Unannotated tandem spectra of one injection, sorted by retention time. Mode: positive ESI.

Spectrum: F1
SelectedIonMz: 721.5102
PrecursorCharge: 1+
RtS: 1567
moz: [703.7834, 702.8768, 675.1810, 663.6105, 662.6863, 661.5153, 639.9566, 623.6120, 597.5784, 595.3464, 469.2791, 465.3149, 397.2795, 364.4403, 342.7333, 338.4077, 185.0763, 184.0866]
I: [9, 9, 3, 5, 3, 5, 4, 4, 3, 100, 16, 3, 10, 3, 4, 4, 4, 9]

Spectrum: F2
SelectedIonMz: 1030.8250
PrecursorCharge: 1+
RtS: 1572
moz: [1013.0664, 1007.7296, 1001.0698, 988.7827, 975.1828, 971.8798, 970.8363, 962.6862, 948.8375, 940.8583, 847.8675, 846.9854, 766.5905, 748.6467, 747.5735, 565.5745, 522.2947, 504.4199]
I: [28, 8, 8, 19, 11, 33, 36, 28, 77, 8, 26, 8, 100, 17, 7, 7, 16, 33]

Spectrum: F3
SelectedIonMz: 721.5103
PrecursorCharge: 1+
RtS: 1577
moz: [704.4908, 703.5825, 702.5953, 663.6061, 661.5516, 660.8087, 639.0219, 636.5190, 623.6093, 597.6393, 595.3129, 581.5599, 469.2902, 437.2058, 397.3790, 366.3586, 364.4416, 184.1244]
I: [2, 8, 4, 5, 3, 2, 2, 2, 4, 4, 100, 7, 16, 2, 5, 7, 3, 12]

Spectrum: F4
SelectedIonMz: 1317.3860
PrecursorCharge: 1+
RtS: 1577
moz: [1301.3323, 1300.0973, 1284.3618, 1278.9661, 1268.1215, 1261.7649, 1245.0623, 1230.4445, 1212.0221, 1186.0830, 1006.1281, 963.9380, 952.9528, 897.7270, 877.4235, 686.4296]
I: [18, 100, 12, 22, 10, 11, 38, 25, 20, 56, 48, 22, 10, 21, 13, 16]

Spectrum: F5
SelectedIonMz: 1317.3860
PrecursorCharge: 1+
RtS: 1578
moz: [1300.6405, 1299.0491, 1284.8943, 1259.9287, 1255.6150, 1235.3246, 1229.0398, 1226.9821, 1215.2318, 1092.4346, 1054.0231, 1041.1073, 1035.9581, 989.0620, 982.0539, 912.6983, 686.4011, 657.5223]
I: [8, 100, 4, 4, 13, 4, 10, 10, 11, 13, 11, 14, 5, 8, 13, 15, 11, 4]

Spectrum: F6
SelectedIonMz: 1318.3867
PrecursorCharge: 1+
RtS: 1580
moz: [1302.2350, 1268.3090, 1263.1167, 1261.2052, 1260.2350, 1229.0956, 1201.5406, 1158.5077, 1148.3844]
I: [46, 27, 100, 81, 29, 62, 17, 14, 54]

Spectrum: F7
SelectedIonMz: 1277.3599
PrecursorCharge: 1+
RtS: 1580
moz: [1261.1273, 1260.2623, 1244.3839, 1218.0592, 505.2172, 503.4627, 502.4291, 431.1490, 430.1168, 429.1126, 415.1207, 356.1849, 355.0825, 341.1307, 326.9655, 325.0020, 282.1163, 281.1097]
I: [21, 26, 20, 31, 15, 46, 17, 38, 46, 49, 22, 29, 100, 38, 24, 21, 29, 52]

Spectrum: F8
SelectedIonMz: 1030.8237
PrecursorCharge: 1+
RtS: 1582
moz: [1012.8141, 1011.9048, 1001.0174, 994.9612, 988.7361, 984.7667, 972.0071, 970.8379, 962.7855, 956.8450, 949.2930, 948.5688, 888.8546, 794.6874, 773.5897, 766.5303, 716.5364, 504.3146]
I: [32, 27, 25, 20, 23, 23, 24, 50, 62, 17, 19, 100, 18, 26, 20, 87, 17, 36]

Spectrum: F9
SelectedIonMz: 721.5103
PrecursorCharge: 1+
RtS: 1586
moz: [703.7460, 702.6286, 676.5132, 663.5140, 661.5384, 639.4528, 623.5706, 597.3651, 595.4073, 581.5673, 571.0774, 492.2536, 469.2072, 437.0394, 410.4225, 397.2977, 364.3755, 183.9982]
I: [92, 34, 13, 43, 18, 24, 25, 21, 100, 20, 18, 14, 15, 14, 17, 39, 37, 86]

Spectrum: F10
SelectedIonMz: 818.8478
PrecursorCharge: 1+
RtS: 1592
moz: [800.8038, 605.5986, 552.2899, 551.6495, 533.5522, 268.3094]
I: [1, 15, 37, 100, 1, 35]

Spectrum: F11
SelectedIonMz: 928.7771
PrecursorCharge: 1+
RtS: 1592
moz: [928.7846, 911.7363, 910.6567, 870.8909, 870.1822, 868.7484, 846.6423, 796.5809, 745.8742, 690.5349, 672.6593, 671.9255, 645.5568, 644.5331, 643.5773, 627.5575, 617.4998, 478.3852]
I: [100, 12, 60, 3, 3, 8, 6, 6, 3, 5, 3, 2, 3, 3, 8, 2, 2, 4]

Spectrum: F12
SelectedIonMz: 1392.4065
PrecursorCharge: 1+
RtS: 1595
moz: [1375.1614, 1349.1222, 1342.8712, 1333.5388, 1284.3076, 1163.0388, 1087.0016, 1017.8456]
I: [100, 11, 41, 51, 19, 25, 17, 67]

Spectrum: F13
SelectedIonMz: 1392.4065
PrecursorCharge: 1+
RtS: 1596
moz: [1375.3640, 1374.2169, 1364.3452, 1356.0432, 1354.8971, 1348.1421, 1346.5216, 1335.2290, 1310.0519, 1261.1830, 1253.1631, 1241.3640, 1104.0092, 1078.2819, 853.4650, 827.5496]
I: [6, 40, 5, 5, 25, 28, 100, 7, 16, 17, 5, 15, 41, 38, 23, 28]

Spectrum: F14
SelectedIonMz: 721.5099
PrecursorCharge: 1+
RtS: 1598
moz: [703.7506, 702.9035, 685.7878, 680.8938, 665.6829, 663.6611, 661.3480, 653.1709, 651.6364, 639.5450, 595.5220, 581.4935, 437.1917, 397.3658, 365.3353, 364.3845, 185.1199, 184.1361]
I: [100, 56, 19, 20, 20, 48, 48, 22, 17, 39, 25, 51, 22, 46, 21, 42, 24, 96]

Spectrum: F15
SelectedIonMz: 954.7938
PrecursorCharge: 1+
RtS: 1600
moz: [954.7867, 937.8561, 937.0539, 936.3487, 919.8005, 912.7202, 896.7369, 895.6454, 894.6556, 872.5761, 869.3957, 771.7521, 718.6888, 700.7135, 690.6092, 522.3016, 504.4463, 476.3377]
I: [100, 4, 8, 4, 3, 5, 6, 12, 14, 3, 3, 7, 18, 5, 22, 5, 13, 5]

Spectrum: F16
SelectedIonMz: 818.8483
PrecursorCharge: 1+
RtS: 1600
moz: [800.9245, 605.6654, 552.1822, 551.5404, 533.7242]
I: [2, 18, 100, 80, 2]

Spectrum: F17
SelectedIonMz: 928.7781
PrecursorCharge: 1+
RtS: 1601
moz: [911.7242, 910.7947, 869.7249, 868.7733, 745.8526, 718.6597, 690.6428, 671.6948, 664.5841, 646.6249, 645.5573, 644.5999, 643.6721, 636.5869, 627.5366, 617.6163, 504.3231, 496.3073]
I: [28, 100, 13, 12, 11, 10, 11, 7, 32, 19, 11, 17, 17, 5, 10, 5, 11, 5]

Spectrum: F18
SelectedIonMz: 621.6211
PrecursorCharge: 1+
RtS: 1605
moz: [621.6290, 604.7368, 603.6224, 602.7660, 561.4660, 551.6261, 539.3796, 381.3578, 339.3254, 338.3281, 322.3572, 309.3776, 284.3404, 281.1746, 266.2415, 263.2114, 225.2214, 141.1249]
I: [77, 24, 100, 12, 10, 13, 10, 12, 9, 87, 44, 18, 7, 18, 18, 10, 9, 7]

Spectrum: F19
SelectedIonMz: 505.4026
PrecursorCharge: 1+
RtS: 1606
moz: [497.2129, 496.4265, 495.2548, 488.4361, 487.5619, 476.9229, 469.3901, 459.3496, 449.5230, 447.3729, 446.4105, 445.2053, 438.0981, 437.1708, 423.2440, 357.2200, 279.3329, 252.9933]
I: [11, 15, 8, 41, 100, 10, 10, 18, 13, 14, 12, 22, 8, 12, 33, 12, 10, 48]

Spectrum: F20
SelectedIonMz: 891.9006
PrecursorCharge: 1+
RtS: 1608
moz: [891.9030, 605.6022, 341.4182, 341.3548, 338.3078, 268.3017]
I: [5, 73, 1, 100, 12, 6]

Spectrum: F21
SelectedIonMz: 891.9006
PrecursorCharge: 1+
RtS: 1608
moz: [873.9341, 767.7411, 606.3631, 605.7302, 268.3212]
I: [1, 1, 34, 100, 6]

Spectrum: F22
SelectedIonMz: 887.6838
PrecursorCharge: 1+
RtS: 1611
moz: [857.8192, 856.8196, 855.8484, 854.8172, 702.7756]
I: [37, 100, 39, 42, 48]

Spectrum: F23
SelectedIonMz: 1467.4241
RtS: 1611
moz: [1450.2063, 1440.4539, 1425.7965, 1404.3649, 1213.7074, 1191.6416, 903.1851, 877.4232, 876.4279, 875.4354, 874.4583, 873.4670, 864.4724, 863.8375, 847.7073, 827.0677, 801.7030, 604.5858]
I: [4, 25, 20, 9, 14, 19, 33, 31, 14, 100, 9, 20, 2, 10, 9, 10, 11, 21]

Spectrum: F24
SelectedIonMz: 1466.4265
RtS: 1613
moz: [1449.2949, 1448.3477, 1424.8887, 1422.2111, 1394.1115, 1295.9299, 1183.5894, 1169.9349, 901.6506, 891.3538, 876.4020, 875.7996, 874.8254, 863.6783, 862.7976, 767.8519, 579.6670, 576.5444]
I: [39, 82, 41, 32, 40, 51, 32, 39, 65, 32, 35, 51, 100, 63, 57, 35, 48, 37]

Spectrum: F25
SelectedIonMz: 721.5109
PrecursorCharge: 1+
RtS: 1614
moz: [703.6100, 702.7343, 663.5358, 661.5787, 639.6102, 638.9496, 597.5259, 595.4099, 581.6426, 580.6709, 577.6575, 465.3580, 437.3245, 397.3944, 364.2925, 357.3877, 339.2874, 183.9677]
I: [78, 39, 60, 39, 17, 23, 33, 16, 12, 23, 13, 14, 13, 19, 25, 16, 20, 100]

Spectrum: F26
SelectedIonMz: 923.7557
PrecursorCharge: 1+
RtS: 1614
moz: [908.9335, 905.8980, 865.6337, 864.8002, 863.7755, 835.9238, 805.7249, 783.0046, 740.7169, 718.8080, 671.5414, 667.5979, 641.4965, 637.3889, 625.9946, 579.6229, 565.4520, 399.4521]
I: [9, 47, 60, 100, 11, 15, 25, 13, 22, 9, 13, 13, 44, 12, 8, 22, 9, 29]

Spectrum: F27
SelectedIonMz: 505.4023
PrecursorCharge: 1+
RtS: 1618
moz: [496.9429, 488.4539, 487.4812, 470.3944, 469.5653, 462.8115, 447.5193, 437.3904, 430.4431, 423.2781, 420.3815, 405.3890, 379.3479, 378.3355, 329.2955, 281.9691, 279.3220, 252.9742]
I: [29, 45, 100, 10, 16, 16, 17, 17, 15, 20, 14, 10, 10, 10, 9, 14, 9, 60]

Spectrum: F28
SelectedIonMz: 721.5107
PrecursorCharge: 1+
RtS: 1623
moz: [704.5615, 703.5751, 702.7298, 674.8442, 663.1064, 661.2387, 639.4034, 638.5340, 636.0932, 623.5292, 603.2487, 595.4319, 581.6276, 397.3895, 372.3717, 364.3326, 338.3908, 183.9938]
I: [29, 100, 60, 17, 63, 41, 31, 28, 22, 39, 19, 30, 37, 40, 19, 46, 18, 75]

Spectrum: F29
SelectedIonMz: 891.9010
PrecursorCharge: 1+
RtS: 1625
moz: [891.9031, 605.6015, 341.3544, 338.3074, 268.3015]
I: [4, 73, 100, 14, 7]

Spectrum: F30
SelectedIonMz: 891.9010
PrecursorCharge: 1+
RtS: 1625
moz: [873.9086, 606.1849, 605.5637, 341.6599, 268.3325]
I: [1, 68, 50, 100, 5]

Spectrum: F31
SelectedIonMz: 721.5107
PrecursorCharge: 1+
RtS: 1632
moz: [712.3869, 704.7006, 703.7472, 702.9479, 685.6335, 663.4374, 661.7631, 639.0723, 604.3391, 602.5391, 601.6061, 597.6799, 589.6733, 580.7750, 397.4352, 364.3771, 185.2112, 184.1196]
I: [15, 29, 63, 89, 39, 25, 21, 18, 30, 18, 22, 25, 27, 18, 32, 27, 24, 100]

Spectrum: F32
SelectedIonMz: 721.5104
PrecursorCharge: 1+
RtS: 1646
moz: [704.6241, 703.7514, 702.7399, 678.6268, 663.6315, 661.0916, 647.2043, 639.6299, 638.8884, 635.3835, 597.3657, 595.6608, 397.3182, 382.4647, 381.6917, 366.4022, 365.2614, 184.1347]
I: [45, 100, 49, 21, 51, 50, 37, 24, 23, 20, 23, 21, 68, 73, 25, 20, 59, 89]

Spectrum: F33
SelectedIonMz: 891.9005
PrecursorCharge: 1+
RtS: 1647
moz: [891.9043, 605.6020, 341.3547, 338.3076, 268.3016]
I: [4, 73, 100, 13, 6]

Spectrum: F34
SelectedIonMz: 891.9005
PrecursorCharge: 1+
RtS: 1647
moz: [891.9098, 873.8318, 606.3232, 605.7138, 341.6662]
I: [2, 1, 43, 76, 100]

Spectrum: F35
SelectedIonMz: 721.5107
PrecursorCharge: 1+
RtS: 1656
moz: [703.5873, 702.7109, 677.2000, 664.6881, 663.3955, 661.7819, 660.9420, 639.0664, 623.7637, 597.5042, 581.4471, 575.4227, 437.2125, 397.2500, 382.4633, 366.4239, 365.3293, 183.9692]
I: [66, 41, 25, 17, 28, 41, 54, 34, 18, 21, 23, 19, 20, 35, 63, 19, 21, 100]

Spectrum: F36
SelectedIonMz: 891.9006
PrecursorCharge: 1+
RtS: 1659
moz: [891.9004, 609.4894, 605.6015, 341.4156, 341.3544, 338.3074, 268.3014]
I: [4, 2, 74, 1, 100, 13, 6]

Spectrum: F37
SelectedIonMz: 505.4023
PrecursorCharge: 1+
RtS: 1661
moz: [488.5658, 487.5332, 486.7815, 469.4399, 463.4689, 459.7129, 447.5299, 445.3578, 437.1181, 433.3547, 423.1972, 420.5074, 417.1109, 387.3273, 371.0218, 297.2771, 281.1433, 253.1403]
I: [28, 100, 26, 12, 7, 6, 9, 14, 10, 11, 12, 8, 8, 9, 7, 7, 15, 51]

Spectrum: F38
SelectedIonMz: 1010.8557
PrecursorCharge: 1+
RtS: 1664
moz: [1010.8502, 992.9704, 991.9672, 974.9492, 952.7584, 951.8586, 950.9121, 949.9471, 949.0382, 942.7043, 936.8257, 923.0078, 827.9888, 826.9379, 746.6074, 728.4431, 522.3784, 504.3351]
I: [100, 12, 19, 5, 12, 10, 17, 3, 3, 3, 3, 3, 8, 5, 60, 19, 10, 24]

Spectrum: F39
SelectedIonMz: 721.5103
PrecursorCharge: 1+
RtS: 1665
moz: [703.8317, 702.6740, 663.6849, 662.8818, 661.7458, 660.8963, 653.2488, 639.4629, 629.6874, 625.7982, 597.6307, 577.5742, 559.7672, 443.2465, 397.4227, 389.3254, 185.0644, 184.1016]
I: [100, 19, 47, 12, 18, 33, 12, 17, 12, 11, 15, 23, 12, 16, 40, 14, 16, 54]

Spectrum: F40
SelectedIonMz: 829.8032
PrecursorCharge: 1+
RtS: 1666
moz: [812.7248, 571.2885, 570.5314, 524.6061, 523.8269]
I: [7, 55, 90, 1, 100]

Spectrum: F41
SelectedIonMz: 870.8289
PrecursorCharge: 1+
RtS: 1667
moz: [853.9666, 852.7703, 825.4019, 824.7477, 813.2823, 812.6758, 805.8047, 788.5712, 600.5559, 599.6611, 597.4803, 593.6147, 585.6065, 569.5947, 501.7562, 414.4517, 406.4685, 266.2074]
I: [35, 65, 42, 85, 27, 56, 67, 65, 31, 57, 100, 42, 58, 39, 28, 51, 55, 28]

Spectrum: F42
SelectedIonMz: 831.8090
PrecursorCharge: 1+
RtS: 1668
moz: [814.8641, 813.9680, 603.6365, 575.6567, 573.4704, 572.6262, 571.6517, 570.6539, 569.8083, 525.5751, 524.5870, 523.5742]
I: [6, 4, 1, 2, 2, 87, 100, 31, 3, 19, 25, 9]

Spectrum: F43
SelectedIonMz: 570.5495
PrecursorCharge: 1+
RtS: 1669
moz: [514.6505, 328.3977, 299.3287, 283.2994, 272.3380, 271.3330, 225.2195, 207.1879, 163.1879, 151.1505, 149.1458, 139.1457, 137.1802, 136.1646, 135.1107, 125.1274, 123.1368, 121.0316]
I: [3, 14, 13, 1, 100, 8, 46, 4, 3, 4, 7, 2, 5, 2, 10, 3, 6, 5]

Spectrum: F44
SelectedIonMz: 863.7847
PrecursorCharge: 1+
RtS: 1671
moz: [846.8358, 846.0179, 804.0200, 776.5328, 767.5257, 608.7911, 607.6095, 604.4767, 603.6187, 592.6142, 591.5298, 590.6210, 589.6411, 577.6108, 576.5927, 575.6638, 564.6311, 563.5019]
I: [32, 17, 13, 8, 13, 11, 17, 56, 11, 66, 24, 7, 8, 100, 48, 15, 90, 50]

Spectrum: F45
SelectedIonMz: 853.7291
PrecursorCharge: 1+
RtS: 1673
moz: [853.7193, 626.5259, 625.5195, 603.5112, 600.4818, 599.5113, 598.5211, 597.5181, 578.5933, 577.5477, 576.5101, 575.5212, 573.5402, 572.5060, 571.4880, 569.4818, 550.5855, 549.5139]
I: [85, 3, 19, 3, 10, 75, 14, 89, 2, 11, 2, 10, 7, 14, 100, 5, 2, 14]

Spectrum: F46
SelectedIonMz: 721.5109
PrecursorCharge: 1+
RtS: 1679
moz: [703.6981, 702.8205, 685.9599, 677.6044, 663.6333, 662.0371, 661.2947, 597.5233, 595.5501, 581.0667, 468.4771, 397.3720, 370.4195, 353.2706, 352.2321, 351.2397, 185.0130, 184.0590]
I: [5, 3, 2, 2, 3, 2, 3, 2, 2, 1, 1, 2, 2, 14, 88, 100, 1, 4]

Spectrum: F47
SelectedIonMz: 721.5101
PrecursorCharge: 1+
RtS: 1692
moz: [703.6523, 702.8918, 677.5684, 663.4081, 661.6837, 660.6786, 639.4932, 623.5903, 551.4995, 539.6710, 465.3406, 464.6706, 397.4427, 382.2828, 351.3751, 247.1320, 185.0735, 184.0299]
I: [80, 88, 29, 32, 27, 30, 18, 22, 15, 30, 18, 24, 18, 15, 23, 15, 22, 100]

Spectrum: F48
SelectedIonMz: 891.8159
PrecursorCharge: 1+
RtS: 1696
moz: [605.6012, 341.3543, 341.3243, 338.3073, 268.3008]
I: [76, 100, 2, 11, 5]

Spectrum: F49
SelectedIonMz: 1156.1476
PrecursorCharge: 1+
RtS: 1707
moz: [607.6088, 606.6057, 605.6027, 588.5947, 587.5920, 339.3111, 338.3079, 269.3053, 268.3019]
I: [13, 100, 94, 1, 2, 11, 27, 4, 11]

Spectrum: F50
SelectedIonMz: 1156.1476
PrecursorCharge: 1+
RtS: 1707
moz: [1154.2308, 1139.1760, 1138.1368, 607.7220, 606.6592, 605.5492, 588.8407, 587.8377, 338.7201]
I: [1, 8, 15, 1, 100, 56, 2, 6, 68]

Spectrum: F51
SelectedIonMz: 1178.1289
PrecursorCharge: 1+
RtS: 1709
moz: [1162.3700, 1161.3450, 1160.3595, 914.1537, 842.0930, 841.0444, 605.8237]
I: [29, 77, 100, 18, 24, 71, 14]

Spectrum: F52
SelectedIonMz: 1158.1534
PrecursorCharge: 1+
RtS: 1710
moz: [1158.1533, 607.6079, 606.7478, 606.6047, 605.6017, 588.5949, 340.3134, 339.3105, 338.3073, 269.3048, 268.3015]
I: [4, 31, 1, 100, 65, 1, 2, 15, 25, 5, 9]

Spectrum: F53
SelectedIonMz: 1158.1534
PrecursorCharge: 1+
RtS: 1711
moz: [1140.1249, 1139.1946, 1138.5864, 607.4283, 606.7186, 605.8457, 588.6415, 587.6497, 339.3283, 338.3618, 269.3135]
I: [6, 12, 2, 56, 94, 100, 2, 1, 7, 13, 2]

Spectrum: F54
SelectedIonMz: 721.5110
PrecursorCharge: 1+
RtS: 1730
moz: [704.6830, 703.7896, 702.6660, 663.4768, 661.6086, 643.3857, 641.1602, 639.4495, 618.6822, 617.4486, 575.5893, 574.6183, 533.5450, 469.3211, 465.5651, 387.2205, 383.4081, 184.1245]
I: [14, 100, 43, 65, 30, 10, 10, 15, 10, 10, 13, 14, 31, 10, 16, 10, 10, 43]

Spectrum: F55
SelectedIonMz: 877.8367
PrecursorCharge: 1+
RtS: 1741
moz: [877.8285, 860.5385, 819.4561, 817.8931, 817.2106, 787.6206, 610.7058, 609.8408, 606.6616, 604.6112, 603.6492, 597.6968, 592.7135, 591.4930, 580.6464, 578.5833, 577.5721, 576.5724]
I: [94, 43, 10, 32, 8, 9, 15, 18, 15, 81, 38, 8, 7, 10, 7, 100, 83, 10]

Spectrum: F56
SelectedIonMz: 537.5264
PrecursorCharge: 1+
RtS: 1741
moz: [520.1743, 519.5255, 504.2818, 297.2804, 282.2706, 281.2581, 263.2569, 253.3157, 239.2856, 225.2267, 169.1748, 165.2125, 155.1031, 151.1783, 141.1757, 137.1379, 123.0824, 113.0820]
I: [12, 6, 6, 51, 13, 100, 34, 5, 27, 33, 19, 5, 25, 4, 23, 10, 8, 13]

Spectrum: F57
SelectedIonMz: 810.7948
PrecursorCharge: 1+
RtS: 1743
moz: [810.8032, 794.5118, 793.6151, 792.5222, 754.3204, 753.4922, 752.6443, 751.6206, 750.3792, 627.6763, 565.7101, 551.5508, 537.5505, 529.3292, 523.4862, 395.2604, 265.1907, 184.0686]
I: [84, 10, 97, 22, 4, 5, 23, 87, 7, 22, 17, 33, 100, 4, 13, 6, 5, 5]

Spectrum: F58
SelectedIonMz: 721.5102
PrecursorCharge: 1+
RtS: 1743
moz: [704.5695, 703.8167, 702.7268, 676.6238, 663.5321, 662.5770, 661.7036, 660.9305, 653.2658, 639.1950, 636.7010, 597.4970, 465.2410, 415.1512, 397.2261, 382.3397, 185.0193, 184.0625]
I: [41, 65, 44, 22, 37, 22, 63, 53, 28, 30, 38, 28, 23, 22, 38, 19, 21, 100]

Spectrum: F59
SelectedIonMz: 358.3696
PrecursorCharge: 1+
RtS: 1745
moz: [340.3603, 339.3717, 300.2646, 106.1031, 84.0865]
I: [100, 41, 1, 7, 3]

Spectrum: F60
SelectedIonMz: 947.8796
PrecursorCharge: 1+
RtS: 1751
moz: [930.9180, 929.7811, 887.8398, 885.9528, 695.4521, 691.7175, 663.6604, 661.9320, 660.8569, 660.1678, 648.8185, 647.7354, 632.3600, 620.6661, 591.7266, 588.8799, 563.6757, 341.2476]
I: [69, 61, 100, 18, 29, 23, 21, 38, 41, 48, 55, 49, 28, 41, 31, 16, 23, 20]

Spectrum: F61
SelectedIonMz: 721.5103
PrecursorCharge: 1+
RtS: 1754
moz: [704.5461, 703.5591, 702.7742, 684.6414, 678.1785, 663.4416, 661.4257, 660.6448, 595.3464, 581.4076, 561.5799, 465.1056, 437.3321, 370.3630, 366.2916, 351.2669, 184.9898, 184.0774]
I: [36, 69, 55, 26, 30, 93, 100, 40, 31, 25, 30, 38, 36, 30, 49, 29, 38, 73]

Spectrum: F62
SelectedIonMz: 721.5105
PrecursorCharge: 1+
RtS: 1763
moz: [704.6766, 703.7152, 702.7069, 663.5839, 661.7032, 660.8998, 653.5329, 639.4828, 638.0851, 636.6569, 634.4947, 603.5230, 563.5835, 540.6021, 533.3996, 397.3252, 357.3619, 184.1072]
I: [29, 100, 51, 65, 46, 27, 13, 49, 15, 33, 14, 15, 16, 23, 26, 89, 28, 75]

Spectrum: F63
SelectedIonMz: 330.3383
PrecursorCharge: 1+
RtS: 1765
moz: [330.3336, 272.2850, 248.2476, 134.0877, 105.9160]
I: [100, 16, 14, 16, 21]

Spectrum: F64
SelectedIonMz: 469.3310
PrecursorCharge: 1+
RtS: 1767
moz: [461.0956, 451.4670, 438.4880, 411.4436, 410.8104, 409.3109, 395.6648, 387.2906, 385.4352, 384.2003, 381.4463, 341.3840, 337.3682, 329.2159, 327.2722, 284.2544, 201.1855, 171.0373]
I: [2, 8, 4, 19, 3, 6, 3, 12, 2, 5, 2, 2, 2, 100, 2, 2, 5, 5]

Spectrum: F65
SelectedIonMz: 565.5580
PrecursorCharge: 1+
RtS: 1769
moz: [548.6137, 547.7088, 505.2986, 483.3674, 327.3763, 309.3215, 299.3676, 297.3616, 282.2714, 281.2897, 253.2837, 239.2354, 225.2792, 211.2033, 197.2423, 183.2354, 169.2050, 141.0954]
I: [6, 16, 9, 13, 12, 100, 17, 40, 10, 62, 32, 16, 7, 6, 9, 13, 24, 23]

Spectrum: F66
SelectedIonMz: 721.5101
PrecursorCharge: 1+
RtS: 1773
moz: [703.6953, 702.7373, 686.7061, 685.8439, 685.1637, 663.2676, 661.5617, 660.8412, 647.3507, 638.7331, 623.5512, 597.5352, 581.1736, 457.4453, 437.3458, 397.2950, 382.4678, 184.0762]
I: [51, 34, 18, 21, 12, 39, 14, 23, 16, 13, 22, 16, 24, 16, 13, 31, 16, 100]

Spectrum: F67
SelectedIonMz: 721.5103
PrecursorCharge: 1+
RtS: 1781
moz: [704.5526, 703.7396, 702.8123, 685.7590, 684.3534, 679.5584, 663.5005, 661.4898, 639.1978, 636.4081, 603.4789, 492.9203, 437.2042, 397.1532, 377.0307, 291.2630, 259.7776, 184.1161]
I: [25, 100, 85, 17, 25, 19, 60, 71, 64, 16, 22, 18, 26, 21, 19, 16, 19, 73]

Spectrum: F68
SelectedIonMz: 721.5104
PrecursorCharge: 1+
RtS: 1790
moz: [703.8047, 702.9345, 687.7112, 663.4454, 661.2649, 653.3655, 639.2247, 635.7007, 595.4008, 581.2402, 575.4709, 561.3707, 477.3205, 443.1981, 437.2537, 397.2230, 213.2060, 184.0967]
I: [57, 100, 17, 57, 60, 41, 83, 17, 18, 36, 17, 24, 17, 18, 15, 63, 15, 62]

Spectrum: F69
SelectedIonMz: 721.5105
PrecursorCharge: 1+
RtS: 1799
moz: [703.5785, 702.6429, 685.0712, 674.7940, 667.6274, 663.5218, 661.2388, 639.5436, 636.6006, 597.4884, 595.0789, 593.6914, 578.5703, 557.2514, 540.5396, 519.4841, 397.2770, 184.0972]
I: [57, 48, 16, 18, 19, 100, 67, 40, 17, 20, 20, 24, 16, 30, 16, 16, 56, 48]

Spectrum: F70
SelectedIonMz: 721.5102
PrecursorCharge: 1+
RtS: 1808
moz: [703.6198, 702.8302, 677.1161, 663.4470, 660.9174, 653.3315, 648.6028, 639.2290, 636.3657, 597.6758, 585.0895, 581.3326, 577.1768, 571.2446, 496.4411, 397.0992, 239.0652, 184.0148]
I: [29, 49, 54, 100, 19, 32, 25, 49, 22, 20, 27, 23, 21, 22, 24, 36, 24, 81]

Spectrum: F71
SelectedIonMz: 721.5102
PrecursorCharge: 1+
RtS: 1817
moz: [703.6435, 702.7556, 677.5277, 665.5706, 663.4966, 653.2297, 639.0582, 623.5768, 601.4479, 597.4746, 595.4750, 581.7068, 577.0891, 571.2659, 465.3809, 405.2962, 397.3568, 184.2191]
I: [100, 56, 60, 41, 25, 32, 90, 27, 23, 33, 33, 23, 37, 23, 43, 23, 78, 88]

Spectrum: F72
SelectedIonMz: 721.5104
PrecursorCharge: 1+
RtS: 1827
moz: [703.7063, 663.4980, 661.5739, 649.5084, 639.3224, 636.2911, 621.6743, 581.6057, 557.3504, 515.5897, 513.5040, 469.4265, 465.3839, 397.2284, 378.3628, 364.3256, 185.1048, 184.1282]
I: [92, 93, 57, 31, 57, 62, 27, 29, 26, 46, 25, 21, 25, 100, 34, 23, 24, 52]

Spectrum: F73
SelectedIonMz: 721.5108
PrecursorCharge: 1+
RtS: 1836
moz: [704.7736, 703.6908, 702.6234, 675.5711, 663.4321, 661.5327, 653.1301, 639.4386, 636.4834, 603.4857, 595.1768, 581.2130, 577.5211, 559.3675, 553.4750, 437.2444, 397.3890, 396.2849]
I: [21, 48, 30, 15, 44, 31, 100, 72, 15, 16, 14, 22, 16, 16, 14, 26, 54, 14]

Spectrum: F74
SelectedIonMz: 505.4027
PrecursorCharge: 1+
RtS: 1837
moz: [496.6552, 488.3660, 487.4670, 486.8272, 459.5112, 448.6823, 447.3000, 445.2573, 444.1013, 437.2342, 434.4318, 423.2243, 420.9145, 419.8682, 416.8390, 389.0000, 252.9782, 191.1271]
I: [27, 49, 100, 26, 20, 40, 89, 61, 36, 49, 31, 85, 30, 30, 23, 28, 26, 21]

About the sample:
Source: Homo sapiens
Instrument: LTQ Orbitrap Velos
Study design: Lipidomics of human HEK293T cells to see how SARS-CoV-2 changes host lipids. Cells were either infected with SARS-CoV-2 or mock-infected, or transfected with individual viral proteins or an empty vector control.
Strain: HEK293T
Material: cells
Treatment: viral protein NSP2 plasmid
Time: 48 h
Dataset: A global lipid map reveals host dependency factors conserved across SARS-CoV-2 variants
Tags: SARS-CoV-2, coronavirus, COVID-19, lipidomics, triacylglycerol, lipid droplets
